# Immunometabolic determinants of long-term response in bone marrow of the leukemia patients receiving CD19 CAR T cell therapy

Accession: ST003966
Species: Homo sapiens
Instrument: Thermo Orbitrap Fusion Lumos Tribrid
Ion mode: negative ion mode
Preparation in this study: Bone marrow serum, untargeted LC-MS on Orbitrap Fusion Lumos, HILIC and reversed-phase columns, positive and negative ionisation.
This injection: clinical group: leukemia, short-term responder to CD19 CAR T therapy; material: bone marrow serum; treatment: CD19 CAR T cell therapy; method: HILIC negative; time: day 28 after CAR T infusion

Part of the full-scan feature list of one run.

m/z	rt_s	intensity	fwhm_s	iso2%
166.984	479	1.2e5	7	-
178.984	479	1.1e5	10	-
120.017	479	9.9e4	8	-
286.000	479	9.7e4	7	-
196.062	479	9.1e4	6	-
147.066	479	8.0e4	8	-
416.053	480	1.5e5	5	-
124.122	480	1.2e6	171	-
196.994	480	1.0e6	11	9
167.021	480	6.5e5	3	-
154.947	480	5.4e5	14	-
174.954	480	2.1e5	14	-
173.957	480	2.0e5	15	-
232.979	480	2.0e5	14	-
291.168	480	1.3e5	4	-
139.026	480	8.8e4	18	-
487.102	480	6.8e4	2	-
283.103	481	3.3e5	4	-
405.098	481	1.2e5	3	-
323.095	481	1.0e5	3	-
197.994	481	8.8e4	13	-
269.088	481	8.7e4	9	-
124.122	481	1.1e6	2	-
241.092	481	6.3e5	4	-
215.040	482	1.8e5	4	-
242.076	482	1.2e5	4	-
341.072	482	9.3e4	4	-
190.018	482	8.8e4	4	-
518.169	482	8.3e4	3	-
436.165	482	6.0e5	3	-
365.117	482	3.9e5	4	-
186.088	482	2.9e5	4	-
188.021	482	2.4e5	4	-
447.120	482	1.8e5	4	-
112.052	482	1.4e5	5	-
339.140	482	8.9e4	3	-
265.103	482	8.1e4	3	-
589.218	482	7.6e4	2	-
294.068	483	3.7e5	5	-
376.072	483	3.1e5	5	-
458.075	483	1.1e5	5	-
215.033	484	2.4e5	11	-
305.023	486	7.1e5	6	2
387.026	486	4.1e5	6	-
236.953	486	1.4e5	7	-
469.030	486	1.3e5	6	-
336.964	486	8.8e4	6	-
358.892	486	7.7e4	6	-
254.961	487	2.8e5	6	-
194.989	487	2.6e5	11	-
358.946	487	2.1e5	6	13
440.949	487	1.1e5	6	26
336.910	487	8.9e4	6	-
248.960	487	6.8e4	7	-
116.972	487	1.6e5	7	-
276.943	487	1.5e5	6	-
197.963	487	9.0e4	6	-
418.913	487	7.6e4	5	-
334.939	487	7.4e4	7	-
146.966	488	3.0e5	6	-
314.928	488	1.7e5	6	-
255.096	489	9.9e4	3	-
351.111	489	7.5e4	3	-
446.064	489	1.2e5	4	-
173.093	490	6.5e5	4	-
282.057	490	3.8e5	9	-
176.010	490	3.0e5	9	30
364.060	490	2.5e5	10	-
314.134	490	1.6e5	3	-
230.065	490	1.5e5	9	-
214.033	490	1.1e5	9	-
505.101	490	7.8e4	3	-
271.102	490	7.0e4	5	-
423.098	490	1.9e5	4	-
341.094	491	4.3e5	4	-
400.131	491	3.2e5	3	-
287.010	491	2.9e5	4	-
369.994	491	2.5e5	5	9
482.135	491	1.5e5	3	-
196.028	491	8.4e4	5	-
254.026	491	7.3e4	6	-
317.050	491	7.2e4	4	-
203.029	491	8.3e5	6	-
119.054	491	6.7e5	5	-
257.087	491	4.3e5	3	-
267.110	491	3.9e5	3	-
298.114	491	2.6e5	5	-
334.063	491	2.4e5	5	-
351.983	491	1.5e5	5	-
398.127	491	1.1e5	3	-
316.053	491	9.8e4	6	-
116.047	491	8.6e4	3	-
198.050	491	8.0e4	4	-
72.009	491	6.9e4	5	-
256.086	492	1.2e5	4	-
266.087	492	7.1e4	3	-
268.091	492	9.1e5	3	-
350.095	492	2.1e5	4	-
409.132	492	1.7e5	3	-
418.132	492	1.2e5	3	-
209.054	493	6.9e5	3	-
277.092	493	2.0e5	3	-
291.058	493	1.7e5	4	-
432.098	493	9.0e4	4	-
359.095	493	7.5e4	3	-
373.061	494	8.6e4	4	-
121.029	494	2.5e5	161	-
165.019	495	5.5e5	4	-
132.067	495	9.8e4	4	-
365.136	496	7.7e4	3	-
314.928	496	1.4e5	4	-
276.943	496	1.2e5	4	-
336.964	497	7.8e4	4	-
74.025	497	1.0e6	2	-
245.043	498	9.0e5	3	-
305.023	498	4.1e5	13	-
215.065	498	1.5e5	4	-
397.172	498	1.3e5	3	-
215.033	498	4.1e5	10	-
320.034	498	3.2e5	5	-
179.056	498	2.7e5	6	-
174.954	498	2.5e5	14	-
387.026	498	2.4e5	13	-
402.037	498	2.2e5	4	-
311.169	498	1.9e5	30	-
217.030	498	1.4e5	9	-
239.077	498	1.3e5	3	-
484.041	498	9.2e4	3	-
163.025	498	8.9e4	12	-
339.200	498	8.1e4	29	-
297.153	498	7.3e4	30	-
197.994	498	6.8e4	13	-
156.028	499	1.0e6	5	-
196.994	499	7.5e5	14	-
154.947	499	7.1e5	12	-
116.929	499	4.8e5	26	-
135.030	499	3.2e5	7	-
173.957	499	3.0e5	11	-
303.005	499	2.5e5	3	-
247.990	499	2.1e5	3	-
238.031	499	1.6e5	5	-
325.184	499	1.4e5	30	-
242.984	499	1.2e5	3	-
171.039	499	1.0e5	4	-
139.026	499	1.0e5	9	-
293.114	499	7.7e4	3	-
178.984	499	7.4e4	13	-
77.055	499	6.9e4	5	-
101.024	499	1.0e6	4	-
121.044	499	6.7e5	5	-
232.979	499	3.0e5	11	-
256.991	499	3.0e5	3	-
362.102	499	2.3e5	3	-
154.966	499	2.1e5	4	-
194.906	499	1.8e5	14	-
166.984	499	1.2e5	12	-
191.056	499	7.2e4	12	-
403.104	499	7.0e4	3	-
308.037	499	6.9e4	4	-
208.935	500	8.8e5	11	-
248.999	500	7.0e5	4	-
286.912	500	4.1e5	12	-
210.931	500	3.7e5	12	-
250.982	500	3.3e5	13	-
331.003	500	3.2e5	4	-
288.909	500	1.6e5	13	-
353.145	500	1.4e5	4	-
413.006	500	1.3e5	4	-
252.979	500	1.2e5	14	-
278.973	500	1.1e5	3	-
235.954	500	1.0e5	12	-
415.184	500	9.7e4	4	-
209.934	500	9.2e4	11	-
328.959	500	9.2e4	13	-
278.000	500	8.1e4	13	-
268.901	500	6.7e4	14	-
166.996	500	4.1e5	4	-
356.982	500	1.2e5	3	-
286.951	502	9.1e4	14	-
290.088	502	2.1e5	4	-
259.130	503	1.6e5	3	-
281.112	503	1.1e5	3	-
262.990	503	8.6e4	15	-
233.924	504	2.2e5	26	-
116.972	504	1.2e5	13	-
358.892	504	9.0e4	6	-
276.943	504	1.9e5	6	-
292.946	504	1.5e5	15	-
98.972	504	9.5e4	9	-
358.946	505	2.1e5	7	-
234.921	505	1.8e5	25	-
334.939	505	9.2e4	7	-
418.913	505	8.8e4	6	-
293.891	505	7.8e4	7	-
440.949	505	7.5e4	7	-
123.902	505	7.2e4	44	-
162.982	505	7.2e4	95	-
217.003	505	3.7e5	16	-
292.892	505	3.6e5	8	-
254.961	505	3.4e5	6	-
310.902	505	1.6e5	7	-
370.869	505	8.0e4	7	22
256.961	506	4.0e5	15	-
314.928	506	2.2e5	6	27
189.088	506	1.4e5	3	-
336.964	506	1.2e5	6	-
301.081	506	1.0e5	3	-
279.099	506	9.4e4	3	-
396.931	506	7.5e4	6	-
336.910	506	1.3e5	6	-
224.023	506	8.6e4	4	-
139.026	506	8.4e4	5	-
374.895	506	8.0e4	6	-
254.907	506	6.9e4	6	-
246.042	507	1.1e5	3	-
164.039	507	3.5e5	3	-
195.089	507	3.5e5	3	-
398.120	507	2.5e5	2	-
257.076	507	8.0e4	2	-
319.027	508	7.1e5	2	-
309.068	508	2.3e5	2	-
129.056	508	2.2e5	58	-
484.168	508	1.2e5	2	-
332.090	508	1.0e5	2	-
150.023	508	8.1e4	7	-
292.072	509	1.1e5	4	-
175.025	509	8.3e4	4	-
195.051	509	4.5e5	26	-
314.021	509	2.5e5	4	-
131.035	509	2.0e5	16	-
78.959	509	1.2e5	4	-
125.036	509	1.2e5	4	-
659.269	509	9.2e4	2	-
77.055	509	8.8e4	5	-
195.045	510	1.2e6	4	-
191.020	510	9.2e5	4	-
291.131	510	9.1e5	4	-
121.044	510	8.2e5	6	-
117.019	510	7.2e5	6	-
146.059	510	6.3e5	4	-
109.041	510	4.2e5	4	-
101.072	510	3.9e5	4	-
296.995	510	2.7e5	4	-
374.043	510	2.4e5	4	-
171.066	510	1.9e5	4	-
570.217	510	1.8e5	4	-
84.045	510	1.8e5	4	-
114.028	510	8.8e4	3	-
82.030	510	8.5e4	4	-
111.009	510	8.4e4	4	-
161.009	510	2.5e5	4	-
329.087	510	1.8e5	4	-
475.148	510	7.2e4	4	-
451.232	510	6.9e4	3	-
162.015	511	1.6e5	4	-
649.216	511	1.5e5	3	-
74.036	511	9.7e4	4	-
205.017	511	8.7e4	6	-
265.021	511	7.8e4	5	-
395.116	511	3.0e5	3	-
203.020	511	2.9e5	5	-
371.072	511	1.4e5	3	-
228.068	511	9.5e4	6	-
319.027	512	9.7e5	3	7
230.039	512	1.9e5	4	-
293.114	512	1.1e5	3	-
378.994	512	8.5e4	3	-
440.138	513	3.5e5	3	-
188.104	513	9.9e4	3	-
397.005	513	9.3e4	5	-
487.179	513	6.3e5	3	4
399.111	513	3.9e5	3	-
272.995	513	3.4e5	3	-
354.090	513	2.4e5	4	-
361.138	513	8.2e4	3	-
72.009	513	7.8e4	7	-
446.152	514	1.2e6	3	4
358.085	514	2.3e5	3	-
182.013	514	1.6e5	4	-
279.997	514	1.3e5	4	-
526.136	514	7.9e4	2	-
440.088	514	7.2e4	3	-
355.978	514	2.0e5	4	-
189.013	514	1.8e5	3	-
313.063	514	1.7e5	3	-
337.968	514	1.6e5	4	-
279.000	514	1.5e5	4	-
161.994	514	1.1e5	4	-
395.066	514	7.4e4	3	-
481.114	514	7.4e4	4	-
186.038	515	8.8e5	5	-
268.042	515	1.5e5	4	-
233.924	515	1.3e5	5	-
194.906	515	1.1e5	6	-
234.921	515	1.1e5	4	-
320.048	515	1.0e5	4	-
350.045	515	7.5e4	4	-
232.925	515	1.0e6	5	-
208.935	515	3.9e5	4	-
256.961	515	1.6e5	4	-
286.912	515	1.6e5	3	-
210.931	515	1.5e5	4	-
309.068	515	1.5e5	4	-
250.982	515	9.1e4	3	-
292.946	515	7.7e4	4	-
288.909	515	7.4e4	3	-
148.061	516	2.1e5	4	-
258.071	516	6.8e5	3	-
340.074	516	6.8e4	2	-
284.099	517	1.2e6	3	3
299.097	517	9.0e5	3	-
381.101	517	9.4e4	3	-
311.110	517	1.3e6	3	-
114.020	517	8.9e5	3	-
132.049	517	7.0e5	3	-
87.009	517	6.2e5	5	-
325.125	517	3.6e5	3	-
95.025	517	3.1e5	4	-
305.012	517	3.1e5	6	-
269.088	517	2.9e5	3	-
293.049	517	2.6e5	3	-
125.024	517	2.0e5	3	-
439.117	517	1.2e5	3	-
359.120	517	1.1e5	3	-
277.086	517	1.0e5	3	-
130.051	517	9.1e4	5	-
377.056	517	8.4e4	4	-
453.133	517	7.7e4	3	-
72.993	518	2.8e5	64	-
119.035	518	2.8e5	51	-
242.052	518	2.4e5	4	-
295.052	518	2.0e5	5	-
99.009	518	1.8e5	5	-
367.085	518	1.6e5	3	-
132.043	518	1.1e5	3	-
111.020	518	9.3e4	4	-
97.029	518	8.4e4	4	-
221.012	518	8.3e4	3	-
225.062	518	7.6e4	3	-
222.062	518	7.4e4	3	-
473.163	519	9.0e5	3	-
221.067	519	3.5e5	3	-
188.056	519	2.4e5	3	-
341.109	519	2.4e5	3	-
308.099	519	1.9e5	4	-
303.070	519	1.0e5	3	-
401.130	519	8.6e4	8	-
189.005	519	7.6e4	5	-
143.035	519	7.6e4	6	-
377.086	519	6.5e5	3	30
404.105	519	1.8e5	3	-
189.979	519	1.2e5	3	-
271.982	519	7.1e4	2	-
167.997	520	6.7e5	3	-
368.084	520	3.0e5	3	-
175.072	520	2.9e5	3	-
259.013	520	1.5e5	3	-
296.052	520	5.5e5	3	-
78.959	520	2.8e5	3	-
451.087	520	2.4e5	2	-
378.055	520	1.2e5	3	-
388.014	520	1.2e5	2	-
382.100	520	1.1e5	2	-
140.012	520	7.8e4	2	-
516.205	520	7.2e4	3	-
371.166	521	8.1e5	3	-
411.127	521	5.6e5	2	-
328.124	521	4.7e5	3	-
349.184	521	3.6e5	2	-
348.054	521	2.4e5	3	-
256.092	521	1.3e6	3	-
338.095	521	2.6e5	4	-
147.030	521	2.2e5	6	-
342.140	521	2.0e5	4	-
165.040	521	1.6e5	13	-
162.077	521	1.4e5	3	-
232.047	521	1.1e5	3	-
453.170	521	1.0e5	2	-
301.113	521	9.6e4	3	-
420.098	521	8.4e4	4	-
227.115	521	7.5e4	3	-
259.066	521	6.9e4	3	-
325.114	523	1.4e5	3	-
361.091	523	8.7e4	2	-
293.891	523	8.2e4	8	-
245.114	524	1.9e5	3	-
227.104	524	1.7e5	18	-
267.096	524	1.3e5	3	-
334.939	524	7.1e4	8	-
73.030	524	6.3e5	2	-
213.017	524	7.4e4	8	-
154.947	525	5.2e5	9	-
116.928	525	4.5e5	19	-
173.957	525	2.3e5	9	-
252.979	525	7.5e4	7	-
236.953	525	6.9e4	8	-
208.935	525	6.4e5	8	-
196.994	525	5.3e5	8	-
115.004	525	3.8e5	3	-
286.912	525	3.2e5	8	-
